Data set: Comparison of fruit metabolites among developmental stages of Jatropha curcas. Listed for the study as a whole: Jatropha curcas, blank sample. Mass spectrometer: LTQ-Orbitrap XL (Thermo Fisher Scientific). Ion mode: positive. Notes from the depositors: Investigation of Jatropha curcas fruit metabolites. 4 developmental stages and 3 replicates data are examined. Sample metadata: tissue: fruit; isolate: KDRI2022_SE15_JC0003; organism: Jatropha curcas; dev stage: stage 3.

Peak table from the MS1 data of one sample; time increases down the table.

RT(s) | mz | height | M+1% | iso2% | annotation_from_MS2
286 | 156.015 | 2.3e6 | - | - |
286 | 172.064 | 1.5e6 | - | - |
288 | 111.010 | 5.0e6 | - | - |
289 | 110.009 | 3.6e7 | 3 | 15 |
289 | 128.020 | 4.8e6 | 4 | 1 |
291 | 170.067 | 1.4e7 | 7 | 14 |
291 | 182.963 | 7.1e5 | 23 | 29 |
291 | 382.929 | 6.2e5 | - | - |
291 | 424.956 | 6.2e5 | - | - |
292 | 223.989 | 1.3e7 | 25 | 28 |
292 | 152.037 | 7.0e6 | 1 | 5 |
292 | 284.047 | 4.4e6 | 24 | 26 |
292 | 242.000 | 2.8e6 | 24 | 28 |
292 | 423.956 | 1.3e6 | - | - |
292 | 187.082 | 8.2e5 | 11 | 12 |
292 | 268.948 | 7.9e5 | - | - |
292 | 309.975 | 7.7e5 | - | - |
292 | 425.953 | 6.9e5 | 36 | 18 |
292 | 129.020 | 6.8e5 | 10 | 18 |
292 | 337.970 | 5.4e5 | 34 | - |
294 | 151.036 | 5.6e7 | 0 | 14 |
294 | 110.009 | 4.1e7 | 3 | 14 |
294 | 265.016 | 9.7e6 | 24 | 29 |
294 | 156.015 | 3.4e6 | 3 | 13 |
294 | 129.040 | 2.6e6 | 3 | 11 |
294 | 171.067 | 1.8e6 | 10 | 7 |
294 | 169.046 | 1.7e6 | 12 | 15 |
294 | 111.012 | 1.3e6 | - | - |
294 | 243.020 | 1.2e6 | 25 | 25 |
294 | 200.974 | 1.1e6 | 24 | 27 |
294 | 147.051 | 6.3e5 | 11 | 13 |
294 | 189.098 | 5.6e5 | 13 | 14 |
294 | 197.041 | 5.4e5 | 12 | 14 |
295 | 152.038 | 6.6e6 | 10 | 6 |
295 | 128.020 | 5.1e6 | 4 | 14 |
295 | 140.962 | 9.3e5 | - | - |
295 | 254.943 | 7.1e5 | 11 | 19 |
295 | 181.989 | 6.2e5 | - | - |
295 | 130.522 | 5.6e5 | - | - |
297 | 170.067 | 1.4e7 | 6 | 13 |
297 | 111.010 | 4.6e6 | - | - |
301 | 151.036 | 1.2e7 | - | - |
301 | 110.009 | 9.4e6 | - | - |
303 | 158.003 | 8.2e5 | 5 | - |
303 | 547.936 | 6.8e5 | 92 | - |
307 | 102.091 | 2.4e6 | - | - |
307 | 103.112 | 6.9e5 | - | - |
309 | 147.113 | 7.0e5 | - | - |
309 | 133.097 | 6.5e5 | 15 | - |
310 | 121.122 | 2.0e6 | 8 | - |
312 | 810.415 | 2.2e6 | 82 | - |
312 | 158.003 | 1.0e6 | - | - |
314 | 121.122 | 2.1e6 | - | - |
314 | 103.112 | 7.2e5 | 7 | - |
314 | 341.003 | 6.0e5 | - | - |
316 | 102.091 | 2.9e6 | 5 | - |
318 | 378.959 | 5.5e5 | - | - |
320 | 1139.653 | 6.7e5 | 65 | 22 |
322 | 122.924 | 1.1e7 | - | - |
322 | 124.923 | 1.5e6 | - | - |
322 | 212.842 | 1.0e6 | - | - |
322 | 106.951 | 8.3e5 | - | - |
325 | 122.925 | 2.2e7 | - | - |
325 | 190.912 | 1.2e6 | 2 | 16 |
327 | 274.874 | 1.6e6 | 4 | 23 |
327 | 358.835 | 1.0e6 | 4 | 28 |
327 | 442.796 | 9.5e5 | 5 | 31 |
327 | 526.758 | 9.2e5 | 8 | 46 |
327 | 610.720 | 6.4e5 | 7 | 46 |
327 | 694.681 | 6.2e5 | 14 | 60 |
327 | 778.643 | 5.6e5 | 27 | 67 |
330 | 273.137 | 5.6e5 | 14 | - |
332 | 122.925 | 2.4e7 | 1 | 13 |
332 | 290.847 | 1.2e7 | 3 | 28 |
332 | 206.886 | 1.1e7 | 2 | 21 |
332 | 542.732 | 3.8e6 | 7 | 51 |
332 | 458.770 | 3.4e6 | 7 | 41 |
332 | 374.809 | 2.7e6 | 4 | 37 |
332 | 626.694 | 1.7e6 | 6 | 52 |
332 | 710.655 | 1.4e6 | 18 | 65 |
332 | 794.617 | 1.1e6 | 37 | 83 |
332 | 878.578 | 8.8e5 | 42 | 93 |
332 | 962.540 | 5.7e5 | 40 | 105 |
333 | 122.925 | 2.1e7 | 1 | - |
335 | 175.119 | 1.3e6 | - | - |
337 | 212.852 | 1.8e6 | - | - |
337 | 296.813 | 9.4e5 | - | - |
337 | 336.949 | 7.9e5 | - | - |
337 | 380.775 | 5.7e5 | - | - |
339 | 272.873 | 1.6e6 | - | - |
339 | 310.829 | 1.1e6 | - | - |
339 | 304.150 | 9.1e5 | 15 | - |
339 | 506.782 | 5.9e5 | - | - |
339 | 176.894 | 5.3e5 | - | - |
339 | 434.926 | 5.1e5 | - | - |
340 | 235.181 | 4.3e6 | 15 | - |
340 | 102.091 | 2.1e6 | 5 | - |
340 | 298.993 | 1.5e6 | 6 | 8 |
340 | 370.850 | 9.8e5 | - | - |
340 | 381.079 | 7.5e5 | 11 | 5 |
340 | 810.415 | 6.9e5 | 85 | - |
340 | 103.112 | 5.4e5 | - | - |
340 | 468.826 | 5.2e5 | - | - |
342 | 106.050 | 7.0e6 | 3 | - |
342 | 376.038 | 1.7e6 | 16 | 97 |
342 | 219.027 | 1.3e6 | 6 | 12 |
342 | 133.061 | 9.4e5 | 5 | - |
342 | 366.080 | 5.5e5 | - | - |
342 | 380.032 | 5.1e5 | 17 | 10 |
344 | 279.048 | 2.6e6 | 6 | 1 |
344 | 140.011 | 1.1e6 | - | - |
344 | 416.873 | 7.0e5 | - | - |
344 | 196.961 | 6.9e5 | - | - |
348 | 134.045 | 3.6e7 | 3 | 1 |
348 | 116.034 | 3.9e6 | 3 | - |
348 | 394.075 | 8.0e5 | 11 | - |
348 | 164.092 | 4.9e5 | - | - |
349 | 134.045 | 3.0e7 | 4 | 1 |
349 | 148.080 | 1.7e6 | 3 | 81 |
349 | 104.107 | 4.8e5 | - | - |
351 | 293.146 | 8.1e5 | - | - |
351 | 120.066 | 7.3e5 | - | - |
353 | 130.050 | 4.5e6 | 6 | - |
353 | 121.122 | 2.1e6 | - | - |
353 | 185.032 | 1.2e6 | - | - |
353 | 104.071 | 5.7e5 | - | - |
354 | 147.077 | 3.4e7 | 6 | 1 |
354 | 148.060 | 1.2e6 | - | - |
356 | 184.073 | 1.7e6 | 5 | - |
356 | 145.050 | 1.1e6 | - | - |
356 | 102.055 | 6.4e5 | 3 | - |
357 | 104.107 | 2.3e7 | 0 | - |
357 | 120.066 | 6.2e6 | 5 | - |
357 | 261.037 | 2.3e6 | 7 | 2 |
357 | 121.122 | 1.6e6 | - | - |
357 | 134.081 | 8.8e5 | 6 | - |
357 | 149.064 | 7.0e5 | - | - |
359 | 104.107 | 2.5e7 | 0 | - |
359 | 104.071 | 2.1e7 | 4 | - |
359 | 148.061 | 2.1e7 | 6 | 1 |
359 | 105.110 | 1.3e6 | 4 | - |
361 | 104.107 | 2.0e7 | 0 | - |
361 | 490.177 | 5.3e5 | 19 | - |
362 | 148.061 | 2.2e7 | 5 | 1 |
362 | 104.071 | 1.9e7 | 5 | - |
362 | 145.050 | 7.2e6 | 6 | - |
362 | 163.060 | 7.1e6 | 7 | - |
364 | 343.124 | 4.6e6 | 14 | 2 |
364 | 223.118 | 2.4e6 | 9 | 1 |
364 | 241.128 | 5.9e5 | 8 | - |
366 | 163.060 | 8.6e6 | 6 | 1 |
366 | 127.039 | 3.6e6 | 9 | - |
366 | 258.110 | 1.5e6 | 8 | - |
368 | 417.161 | 8.1e5 | 15 | - |
368 | 255.108 | 6.9e5 | - | - |
369 | 145.050 | 1.0e7 | 6 | - |
369 | 325.121 | 6.4e5 | 13 | - |
369 | 325.104 | 5.5e5 | 11 | - |
369 | 325.101 | 4.9e5 | 13 | - |
371 | 325.113 | 7.9e7 | 14 | 2 |
371 | 289.092 | 6.0e6 | 12 | 2 |
371 | 127.039 | 4.6e6 | 7 | - |
371 | 649.219 | 2.6e6 | 25 | 6 |
371 | 342.140 | 2.5e6 | 13 | - |
371 | 271.081 | 1.9e6 | 14 | - |
371 | 487.166 | 1.6e6 | 18 | 2 |
371 | 259.081 | 1.0e6 | 11 | - |
371 | 307.103 | 8.2e5 | 11 | - |
371 | 253.071 | 8.0e5 | 13 | - |
371 | 363.069 | 6.4e5 | 11 | 5 |
371 | 223.060 | 5.6e5 | 13 | - |
371 | 504.193 | 5.5e5 | 18 | - |
373 | 198.097 | 3.3e6 | 6 | 1 |
375 | 180.087 | 2.3e6 | 7 | - |
375 | 102.091 | 1.7e6 | - | - |
376 | 204.087 | 2.6e7 | 9 | 1 |
376 | 153.076 | 5.7e5 | - | - |
378 | 219.027 | 3.6e6 | 6 | 6 |
378 | 180.087 | 2.5e6 | 6 | 1 |
378 | 385.092 | 1.5e6 | 14 | 3 |
378 | 203.053 | 6.9e5 | 6 | - |
378 | 177.062 | 6.0e5 | - | - |
380 | 146.081 | 1.3e6 | 7 | - |
380 | 176.092 | 9.7e5 | 7 | - |
383 | 129.066 | 4.2e6 | 7 | - |
383 | 381.080 | 3.7e6 | 14 | 9 |
383 | 255.108 | 3.4e6 | 9 | 1 |
383 | 272.134 | 1.6e6 | 10 | - |
383 | 293.064 | 8.5e5 | 11 | 6 |
383 | 723.196 | 7.2e5 | 23 | 6 |
383 | 365.106 | 5.4e5 | - | - |
385 | 134.081 | 1.2e6 | 7 | - |
387 | 388.181 | 9.6e5 | 14 | - |
387 | 116.071 | 7.0e5 | - | - |
389 | 343.124 | 2.8e6 | 13 | 2 |
389 | 174.076 | 1.0e6 | 9 | - |
389 | 522.203 | 9.0e5 | 19 | - |
389 | 505.177 | 5.7e5 | 21 | - |
390 | 360.150 | 8.2e6 | 12 | 2 |
390 | 116.071 | 6.4e6 | 6 | - |
390 | 685.240 | 7.1e5 | 30 | 6 |
392 | 163.060 | 6.1e6 | - | - |
392 | 702.267 | 1.3e6 | 25 | 6 |
392 | 458.187 | 8.1e5 | 20 | - |
392 | 1044.384 | 7.1e5 | 40 | 15 |
394 | 160.097 | 3.6e6 | 7 | - | C7H14NO3+
394 | 148.097 | 6.8e5 | 7 | - |
396 | 593.193 | 5.8e5 | 21 | - |
396 | 117.055 | 4.9e5 | - | - |
398 | 153.076 | 2.5e6 | 4 | - |
398 | 205.118 | 1.8e6 | 9 | - |
398 | 315.129 | 1.6e6 | 12 | - |
398 | 161.092 | 6.7e5 | - | - |
398 | 770.153 | 5.0e5 | 17 | - |
400 | 138.055 | 6.8e5 | - | - |
402 | 193.071 | 3.8e6 | 7 | - |
402 | 189.039 | 1.0e6 | - | - |
402 | 428.037 | 9.7e5 | 10 | - |
402 | 210.097 | 6.3e5 | - | - |
402 | 335.064 | 6.2e5 | 12 | - |
406 | 263.016 | 2.9e6 | 8 | 8 |
406 | 207.050 | 9.3e5 | - | - |
406 | 225.061 | 6.2e5 | 8 | - |
406 | 176.092 | 5.8e5 | - | - |
408 | 138.055 | 1.4e7 | 8 | - |
408 | 102.091 | 2.6e6 | - | - |
408 | 189.040 | 1.2e6 | 7 | - |
409 | 242.087 | 3.4e6 | 7 | 2 |
409 | 224.077 | 1.0e6 | 8 | - |
409 | 247.043 | 6.3e5 | 8 | - |
409 | 263.087 | 5.6e5 | 11 | - |
411 | 372.545 | 8.2e5 | - | - |
411 | 162.113 | 5.3e5 | 5 | - |
413 | 145.050 | 3.8e6 | - | - |
413 | 127.039 | 1.6e6 | - | - |
413 | 238.038 | 8.0e5 | - | - |
415 | 175.108 | 2.1e7 | 7 | 1 |
417 | 255.098 | 1.1e6 | 9 | - |
419 | 121.122 | 2.4e6 | - | - |
419 | 385.092 | 6.6e5 | 12 | - |
421 | 145.050 | 3.7e6 | - | - |
421 | 102.091 | 2.6e6 | - | - |
422 | 210.061 | 4.9e5 | - | - |
424 | 102.091 | 2.2e6 | - | - |
424 | 146.045 | 1.1e6 | - | - |
424 | 330.139 | 9.1e5 | 10 | - |
424 | 256.082 | 8.8e5 | 14 | - |
424 | 325.043 | 6.2e5 | - | - |
426 | 332.562 | 1.7e6 | 22 | - |
426 | 174.076 | 1.6e6 | - | - |
426 | 348.070 | 1.3e6 | - | - |
426 | 244.093 | 1.3e6 | - | - |
426 | 265.092 | 1.1e6 | - | - |
426 | 238.092 | 1.1e6 | - | - |
426 | 664.116 | 1.1e6 | 19 | - |
426 | 725.235 | 9.4e5 | 24 | - |
426 | 340.124 | 8.4e5 | - | - |
426 | 148.097 | 6.3e5 | - | - |
426 | 662.214 | 5.0e5 | 30 | - |
428 | 144.102 | 1.9e6 | - | - |
430 | 307.083 | 5.0e6 | 21 | - |
430 | 130.086 | 7.2e5 | - | - |
431 | 118.086 | 7.5e6 | 5 | - |
431 | 144.102 | 5.8e6 | 7 | - |
431 | 293.008 | 2.1e6 | 9 | 3 |
433 | 332.134 | 7.5e5 | 14 | - |
435 | 163.060 | 2.8e6 | - | - |
435 | 127.039 | 1.3e6 | - | - |
435 | 473.072 | 6.3e5 | 16 | 3 |
441 | 339.050 | 8.1e5 | 12 | - |
443 | 102.091 | 2.3e6 | - | - |
443 | 127.039 | 1.2e6 | - | - |
447 | 145.050 | 2.8e6 | - | - |
453 | 145.050 | 3.1e6 | - | - |
453 | 198.097 | 1.7e6 | - | - |
463 | 121.122 | 2.4e6 | - | - |
467 | 103.112 | 8.0e5 | - | - |
469 | 102.091 | 2.7e6 | - | - |
471 | 145.050 | 2.9e6 | - | - |
475 | 118.086 | 6.9e5 | 5 | - |
475 | 204.992 | 4.9e5 | 7 | - |
482 | 121.122 | 2.7e6 | - | - |
487 | 102.091 | 2.7e6 | - | - |
487 | 385.092 | 5.7e5 | - | - |
487 | 251.034 | 4.8e5 | - | - |
492 | 121.122 | 2.8e6 | - | - |
496 | 145.050 | 2.4e6 | - | - |
498 | 103.112 | 9.0e5 | - | - |
500 | 102.091 | 2.9e6 | - | - |
500 | 145.050 | 2.7e6 | - | - |
502 | 127.039 | 9.9e5 | - | - |
502 | 150.058 | 5.2e5 | 7 | 5 |
504 | 222.061 | 8.3e5 | - | - |
508 | 102.091 | 3.0e6 | - | - |
508 | 121.122 | 2.7e6 | - | - |
508 | 158.003 | 1.1e6 | - | - |
516 | 103.112 | 9.1e5 | - | - |
526 | 102.091 | 2.8e6 | - | - |
526 | 163.060 | 1.7e6 | - | - |
532 | 397.056 | 4.8e5 | - | - |
534 | 175.024 | 5.0e5 | - | - |
536 | 121.122 | 2.8e6 | - | - |
537 | 103.112 | 8.9e5 | - | - |
539 | 210.061 | 4.3e6 | 6 | 2 |
539 | 409.019 | 2.5e6 | 13 | - |
539 | 193.034 | 1.6e6 | 7 | - |
539 | 163.060 | 1.5e6 | - | - |
539 | 175.024 | 9.1e5 | 6 | - |
539 | 230.990 | 9.0e5 | 9 | 9 |
539 | 215.016 | 8.2e5 | 7 | - |
541 | 262.998 | 9.1e5 | 7 | - |
545 | 158.003 | 8.8e5 | - | - |
547 | 102.091 | 3.0e6 | - | - |
547 | 121.122 | 2.7e6 | - | - |
554 | 127.039 | 7.9e5 | - | - |
558 | 102.091 | 3.1e6 | - | - |
558 | 144.102 | 1.0e6 | 7 | - |
560 | 121.122 | 2.9e6 | - | - |
560 | 145.050 | 2.2e6 | - | - |
560 | 163.060 | 1.5e6 | - | - |
560 | 127.039 | 8.9e5 | - | - |
562 | 158.003 | 1.2e6 | - | - |
570 | 121.122 | 3.1e6 | - | - |
570 | 103.112 | 1.1e6 | 7 | - |
570 | 177.034 | 5.0e5 | 7 | - |
574 | 127.039 | 7.8e5 | - | - |
576 | 150.058 | 3.1e6 | 5 | - |
576 | 332.562 | 1.1e6 | - | - |
576 | 137.065 | 7.8e5 | - | - |
576 | 664.117 | 6.6e5 | - | - |
578 | 145.050 | 1.9e6 | - | - |
578 | 222.061 | 1.5e6 | 7 | - |
578 | 265.092 | 6.9e5 | 11 | - |
580 | 175.024 | 1.3e6 | 7 | - |
582 | 210.061 | 5.6e6 | 7 | 1 |
582 | 409.019 | 3.9e6 | 12 | 2 |
582 | 193.034 | 2.1e6 | 6 | - |
582 | 215.016 | 1.1e6 | 7 | - |
582 | 230.990 | 9.2e5 | 6 | 7 |
584 | 262.998 | 8.8e5 | 9 | - |
591 | 145.050 | 1.9e6 | - | - |
593 | 102.091 | 3.0e6 | - | - |
593 | 103.112 | 9.3e5 | - | - |
593 | 188.128 | 5.1e5 | 8 | - |
595 | 158.003 | 1.2e6 | - | - |
597 | 121.122 | 2.4e6 | - | - |
599 | 103.112 | 8.9e5 | - | - |
603 | 121.122 | 2.9e6 | - | - |
603 | 811.417 | 1.2e6 | - | - |
607 | 102.091 | 3.1e6 | - | - |
607 | 163.060 | 1.2e6 | - | - |
609 | 102.091 | 3.1e6 | - | - |
609 | 103.112 | 9.7e5 | - | - |
609 | 177.034 | 4.9e5 | - | - |
613 | 121.122 | 2.8e6 | - | - |
621 | 145.050 | 1.8e6 | - | - |
621 | 158.003 | 1.4e6 | - | - |
623 | 177.034 | 5.2e5 | - | - |
627 | 103.112 | 9.1e5 | - | - |
629 | 810.415 | 2.8e6 | 91 | - |
629 | 121.122 | 2.6e6 | - | - |
631 | 307.083 | 2.9e6 | 23 | - |
639 | 102.091 | 2.6e6 | - | - |
642 | 102.091 | 3.1e6 | - | - |
642 | 121.122 | 2.8e6 | - | - |
645 | 158.003 | 1.4e6 | - | - |
646 | 103.112 | 9.5e5 | - | - |
651 | 102.091 | 2.7e6 | - | - |
651 | 163.060 | 1.2e6 | - | - |
653 | 121.122 | 2.7e6 | - | - |
654 | 102.091 | 2.9e6 | - | - |
659 | 177.034 | 5.7e5 | - | - |
659 | 113.035 | 5.4e5 | - | - |
666 | 102.091 | 2.9e6 | - | - |
668 | 121.122 | 2.8e6 | - | - |
668 | 163.060 | 9.6e5 | - | - |
668 | 127.039 | 6.3e5 | - | - |
670 | 103.112 | 1.0e6 | - | - |
672 | 121.122 | 2.7e6 | - | - |
674 | 102.091 | 3.2e6 | - | - |
674 | 145.050 | 1.6e6 | - | - |
680 | 103.112 | 9.0e5 | - | - |
682 | 177.034 | 5.6e5 | - | - |
688 | 103.112 | 8.5e5 | - | - |
690 | 127.039 | 5.5e5 | - | - |
692 | 221.092 | 5.0e5 | 12 | - |
694 | 121.122 | 2.2e6 | - | - |
696 | 245.077 | 2.7e6 | 9 | 1 |
696 | 113.035 | 2.1e6 | 4 | - |
696 | 610.284 | 7.6e5 | - | - |
698 | 132.102 | 4.5e6 | 8 | 1 |
700 | 102.091 | 2.8e6 | - | - |
704 | 132.102 | 6.1e6 | 6 | - |
710 | 609.280 | 2.0e6 | - | - |
713 | 102.091 | 3.3e6 | 7 | - |
713 | 121.122 | 2.2e6 | - | - |
717 | 102.091 | 3.2e6 | 7 | - |
717 | 158.003 | 1.5e6 | - | - |
725 | 182.081 | 4.7e6 | 10 | - |
725 | 102.091 | 3.0e6 | - | - |
